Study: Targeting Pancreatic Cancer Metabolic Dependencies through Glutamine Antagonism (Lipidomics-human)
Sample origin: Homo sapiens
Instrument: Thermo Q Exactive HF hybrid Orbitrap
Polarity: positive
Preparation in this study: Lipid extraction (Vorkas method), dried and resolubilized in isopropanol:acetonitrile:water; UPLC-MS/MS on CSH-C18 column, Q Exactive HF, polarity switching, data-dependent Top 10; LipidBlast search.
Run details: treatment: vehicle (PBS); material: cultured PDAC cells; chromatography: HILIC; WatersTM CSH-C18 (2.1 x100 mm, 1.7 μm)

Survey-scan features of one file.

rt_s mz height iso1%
890 292.942 1.4e5 -
890 244.023 7.9e4 10
890 212.150 5.2e4 -
890 366.909 3.7e4 -
890 199.930 2.9e4 -
890 121.525 2.9e4 -
890 121.482 2.7e4 -
890 310.086 2.5e4 -
890 242.941 2.0e4 -
890 371.864 2.0e4 -
890 195.959 2.0e4 -
891 297.897 6.1e4 -
891 142.939 5.0e4 -
891 177.948 4.1e4 -
891 224.979 4.0e4 -
891 276.964 2.8e4 -
891 338.923 2.2e4 -
891 221.008 2.0e4 -
893 284.196 4.6e4 -
893 212.038 4.4e4 -
893 104.088 4.2e4 -
894 102.103 6.1e4 -
894 236.985 4.3e4 -
895 240.956 7.6e4 -
895 274.932 4.7e4 -
895 258.954 2.9e4 -
895 151.097 2.6e4 -
895 299.981 2.0e4 -
895 310.008 1.9e4 -
895 77.753 1.9e4 -
895 121.506 1.9e4 -
901 121.482 2.6e4 -
902 273.898 2.2e4 -
902 239.922 2.1e4 -
902 257.920 2.0e4 -
903 121.526 2.7e4 -
903 205.155 1.9e4 -
906 89.072 2.1e4 -
908 77.773 2.3e4 -
909 188.116 8.0e4 15
909 139.123 4.9e4 -
909 202.922 2.1e4 -
909 121.504 2.0e4 -
910 139.047 3.4e4 -
910 98.009 3.3e4 -
910 123.065 2.8e4 -
910 131.118 2.3e4 -
913 97.975 3.5e4 -
913 123.016 2.8e4 -
915 206.152 3.6e4 -
916 121.525 2.6e4 -
916 77.751 2.3e4 -
917 212.040 3.3e4 -
919 250.038 5.2e4 -
920 77.751 2.4e4 -
921 122.072 1.4e5 -
924 143.049 3.7e4 -
926 77.774 1.9e4 -
926 121.503 1.9e4 -
927 144.048 3.7e4 -
927 138.988 3.5e4 -
927 97.974 3.4e4 -
927 212.039 3.2e4 -
927 123.016 2.8e4 -
928 121.525 2.7e4 -
934 77.751 2.2e4 -
935 165.114 2.0e4 -
938 139.048 3.3e4 -
939 424.101 4.2e4 -
941 134.118 5.3e4 -
945 121.502 1.9e4 -
948 97.975 3.2e4 -
948 123.016 2.7e4 -
951 77.773 2.1e4 -
955 77.773 2.2e4 -
955 231.983 2.2e4 -
955 198.009 2.0e4 -
958 121.525 2.4e4 -
959 90.092 1.7e5 -
960 82.015 1.7e5 -
960 304.936 5.7e4 -
960 121.481 2.5e4 -
963 236.952 3.0e4 -
963 121.526 2.3e4 -
965 598.067 2.6e4 -
965 77.773 2.3e4 -
966 77.750 2.3e4 -
967 405.009 5.2e4 -
967 123.065 2.7e4 -
967 121.479 2.4e4 -
969 77.751 2.1e4 -
970 175.144 2.2e4 -
970 156.983 2.0e4 -
971 77.774 2.1e4 -
973 121.523 2.6e4 -
974 77.751 2.0e4 -
977 181.031 4.1e4 -
977 195.926 2.5e4 -
978 121.523 2.7e4 -
978 77.749 2.2e4 -
